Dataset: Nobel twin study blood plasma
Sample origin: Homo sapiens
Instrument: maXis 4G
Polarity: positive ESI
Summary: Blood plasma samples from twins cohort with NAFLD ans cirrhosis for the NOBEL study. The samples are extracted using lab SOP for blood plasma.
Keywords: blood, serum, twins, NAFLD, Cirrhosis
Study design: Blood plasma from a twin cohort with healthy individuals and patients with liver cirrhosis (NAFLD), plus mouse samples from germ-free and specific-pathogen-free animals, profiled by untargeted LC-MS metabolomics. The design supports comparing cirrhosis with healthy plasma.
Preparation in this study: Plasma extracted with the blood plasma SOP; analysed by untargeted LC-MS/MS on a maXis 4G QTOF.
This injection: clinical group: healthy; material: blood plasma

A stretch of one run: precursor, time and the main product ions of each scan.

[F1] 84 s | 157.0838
157.084:100 139.034:15 83.062:10 139.112:9 97.967:9 117.056:8 132.082:8 133.034:8 93.013:7 115.007:7

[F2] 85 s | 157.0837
157.084:100 148.037:13 127.999:12 130.998:12 140.084:11 105.039:11 87.094:10 147.026:10 139.078:9 116.976:9

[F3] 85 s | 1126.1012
205.096:100 188.071:81 203.054:43 922.002:27 943.994:22 923.018:16 189.073:16 146.057:14 206.095:12 118.068:11

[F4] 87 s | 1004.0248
943.991:100 945.021:25 944.974:22 498.822:17 482.756:15 943.531:14 83.022:13 157.084:13 438.917:13 381.943:12

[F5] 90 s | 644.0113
644.012:100 117.991:11 598.536:9 357.909:8 506.023:8 319.047:8 496.924:7 516.721:7 191.038:7 290.952:7

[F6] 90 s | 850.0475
808.000:100 228.913:18 616.987:16 431.948:13 809.004:13 682.454:13 445.496:13 616.408:12 411.923:12 236.948:11

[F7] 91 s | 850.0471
808.000:100 809.005:31 350.981:14 422.780:14 319.901:13 537.977:13 267.098:12 506.960:12 187.970:12 378.959:11

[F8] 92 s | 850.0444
808.009:100 245.936:23 850.041:17 809.007:16 204.086:12 732.652:11 317.993:10 194.017:10 461.049:10 831.983:10

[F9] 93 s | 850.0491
808.004:100 809.014:17 337.953:17 448.944:14 236.962:13 225.935:13 223.871:12 675.980:12 700.547:11 205.844:11

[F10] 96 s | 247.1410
188.070:100 146.059:26 86.096:16 118.064:14 118.980:9 229.065:9 136.955:9 222.980:9 141.958:8 200.128:8

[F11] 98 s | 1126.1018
188.071:100 205.096:58 922.013:41 203.054:18 943.997:14 189.068:8 945.002:8 921.926:7 380.135:6 206.083:6

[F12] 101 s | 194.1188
194.116:100 135.044:31 140.992:17 161.024:16 98.053:16 182.127:15 127.042:15 128.983:14 146.968:14 84.960:13

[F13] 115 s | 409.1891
188.071:100 205.097:89 146.060:20 393.687:17 189.075:14 227.078:14 243.047:12 147.059:12 346.914:11 118.063:11

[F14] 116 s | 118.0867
118.087:100 118.066:99 117.057:36 117.017:2

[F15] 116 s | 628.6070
628.609:100 217.084:21 181.063:19 245.080:15 401.361:15 112.993:15 188.066:14 354.960:14 353.101:14 342.386:13

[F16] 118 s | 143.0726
143.071:100 116.057:14 84.958:13 129.965:12 97.960:10 136.953:10 82.943:9 129.066:8 89.939:8 131.973:7

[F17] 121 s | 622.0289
622.029:100 540.006:12 205.100:6 188.071:6 477.990:3 227.923:3 289.941:3 558.015:3 267.936:2 309.948:2

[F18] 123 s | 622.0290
622.029:100 205.098:14 477.988:9 188.070:9 540.013:9 146.061:6 229.923:6 245.939:4 269.937:4 331.953:4

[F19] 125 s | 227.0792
227.082:100 113.965:25 89.941:23 155.116:23 169.984:19 114.963:19 120.079:19 165.128:18 128.953:17 182.981:16

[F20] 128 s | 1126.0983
205.098:100 188.071:95 922.016:36 206.100:21 146.059:21 923.008:14 203.057:11 189.074:10 789.978:5 943.990:5

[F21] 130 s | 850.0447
808.002:100 809.007:25 850.047:22 146.064:11 190.960:11 299.926:11 250.917:10 649.694:10 182.055:10 175.992:9

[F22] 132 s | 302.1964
302.198:100 102.093:27 103.096:20 149.012:13 131.087:13 90.057:12 201.013:12 193.005:11 145.057:11 112.080:10

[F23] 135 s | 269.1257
210.057:100 211.060:36 156.091:30 184.986:28 180.042:25 165.061:21 162.000:20 132.079:20 182.058:19 246.988:18

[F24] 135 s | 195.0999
195.098:100 139.070:24 158.979:19 153.089:18 179.095:14 134.095:13 149.017:13 159.015:13 159.101:12 157.979:11

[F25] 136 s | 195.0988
195.102:100 190.994:21 135.046:19 140.978:19 169.133:17 159.019:15 123.043:15 107.915:15 160.077:15 164.985:15

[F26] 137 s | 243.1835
243.187:100 193.139:51 102.093:45 141.960:35 202.110:34 123.118:29 175.026:20 186.986:20 159.972:19 221.071:18

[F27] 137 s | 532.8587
217.082:100 110.070:76 245.075:55 84.044:25 102.058:22 181.066:22 185.051:20 253.102:18 281.076:16 167.085:15

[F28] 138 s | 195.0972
195.096:100 135.044:44 169.131:24 131.071:16 139.069:14 151.026:14 139.052:13 153.069:13 166.012:13 134.093:13

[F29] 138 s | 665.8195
665.820:100 217.082:65 157.063:28 253.092:26 562.294:24 199.077:24 225.096:23 662.321:23 145.063:22 156.082:21

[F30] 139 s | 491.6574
491.659:100 102.055:25 462.246:24 403.230:21 397.190:17 213.048:17 110.072:17 242.045:16 377.020:15 472.145:15

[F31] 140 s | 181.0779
105.033:100 181.075:91 159.971:57 113.963:32 141.957:31 124.048:22 156.142:16 123.042:15 165.092:13 104.970:12

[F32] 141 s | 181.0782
105.033:100 159.970:35 141.960:23 130.966:19 123.042:11 131.979:11 106.035:9 114.933:9 156.135:8 124.047:8

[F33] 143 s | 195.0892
195.089:100 138.067:26 177.090:3 178.088:3 177.019:3 111.947:3 170.943:3 170.996:3 171.045:3 139.070:3

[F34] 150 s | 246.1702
246.172:100 85.030:50 188.072:32 86.098:17 187.095:15 86.030:9 164.122:7 163.001:6 162.051:6 79.056:5

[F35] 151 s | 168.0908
84.959:100 168.093:67 127.030:35 112.049:31 143.996:28 146.061:27 86.063:23 121.056:23 129.041:22 102.970:19

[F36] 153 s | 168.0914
168.093:100 84.958:47 125.987:26 140.058:18 110.068:15 121.052:13 141.061:13 139.069:12 112.044:12 149.023:11

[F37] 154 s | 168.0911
168.090:100 84.959:37 143.998:29 112.046:23 132.063:21 118.095:19 111.026:14 120.099:11 94.036:10 109.069:10

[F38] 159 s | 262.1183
262.119:100 120.079:37 216.116:31 116.069:24 128.991:17 173.110:15 179.111:14 87.057:13 93.070:11 196.119:10

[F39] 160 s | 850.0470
807.995:100 809.009:27 692.045:19 204.088:16 850.038:16 329.153:16 632.872:15 246.919:13 299.926:13 299.087:12

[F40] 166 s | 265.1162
265.117:100 152.031:12 84.082:11 263.140:11 189.148:10 193.038:9 233.056:8 127.034:8 144.998:8 225.002:7

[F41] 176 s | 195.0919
195.090:100 135.044:39 148.076:27 138.064:14 136.044:13 121.068:12 110.066:10 143.004:10 153.942:10 190.964:10

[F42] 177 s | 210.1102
210.112:100 133.914:15 138.131:15 186.039:14 150.937:13 186.986:13 155.153:13 169.021:11 83.020:11 133.100:11

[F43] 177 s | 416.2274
416.233:100 216.124:79 202.108:52 123.117:26 86.096:21 217.124:18 232.092:16 199.080:15 88.039:14 93.068:13

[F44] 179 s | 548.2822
548.285:100 120.081:60 526.990:29 395.485:22 195.125:18 153.105:16 504.285:15 187.074:15 173.101:14 506.787:14

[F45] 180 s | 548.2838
548.285:100 504.292:28 383.207:16 91.053:13 180.080:13 526.998:13 201.124:12 539.304:11 545.270:10 320.167:10

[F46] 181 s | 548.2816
548.287:100 120.084:12 504.296:11 217.077:11 448.157:9 453.103:9 189.088:8 221.130:8 294.191:8 183.124:8

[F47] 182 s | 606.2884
606.288:100 120.083:24 361.010:22 224.100:21 563.310:18 604.512:18 529.522:17 369.229:16 535.894:16 399.101:15

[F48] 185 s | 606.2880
606.285:100 562.251:26 239.107:25 576.780:25 445.250:24 595.588:21 369.227:20 562.308:19 384.195:18 536.709:18

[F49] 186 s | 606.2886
606.286:100 562.303:43 245.079:21 120.082:17 199.106:14 93.069:13 574.459:13 307.104:12 602.905:12 199.067:12

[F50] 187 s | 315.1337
315.136:100 120.085:18 210.115:15 205.103:15 269.131:15 241.132:14 199.126:14 255.114:14 271.131:11 297.121:11

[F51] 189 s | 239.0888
239.090:100 95.083:13 181.017:11 161.054:10 165.093:10 170.999:10 100.109:9 130.999:9 152.966:9 138.961:9

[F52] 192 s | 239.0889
239.090:100 183.108:13 163.849:7 167.067:7 211.167:7 130.048:7 181.083:7 156.979:6 109.042:6 179.021:6

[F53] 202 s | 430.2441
430.240:100 216.124:83 123.117:23 217.127:20 102.090:13 402.218:10 325.069:9 149.059:9 159.065:9 242.143:8

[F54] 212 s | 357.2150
250.154:100 357.215:64 216.123:25 159.066:18 143.094:17 202.107:14 123.117:10 263.161:8 291.194:6 115.037:6

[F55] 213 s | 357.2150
250.155:100 357.213:40 143.095:20 123.116:20 216.124:20 115.038:11 159.067:10 202.108:9 145.047:5 263.161:5

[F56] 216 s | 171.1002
171.099:100 81.071:18 110.065:18 139.006:15 146.032:14 149.936:14 125.096:14 97.006:13 115.035:12 128.008:11

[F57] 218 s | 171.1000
171.101:100 155.979:19 133.968:18 83.081:16 133.046:15 119.949:14 98.011:13 125.084:13 128.988:13 110.969:12

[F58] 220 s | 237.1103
237.112:100 154.942:83 132.962:68 108.912:63 190.989:59 86.096:51 179.062:51 134.098:50 119.086:49 86.988:41

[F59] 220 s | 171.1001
171.102:100 128.043:25 86.993:23 109.104:19 128.985:17 101.032:17 152.108:16 156.135:16 138.945:15 110.962:14

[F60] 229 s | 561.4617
173.091:100 129.102:91 201.091:90 86.095:78 110.070:76 167.078:72 102.054:61 268.162:48 420.873:42 84.047:41
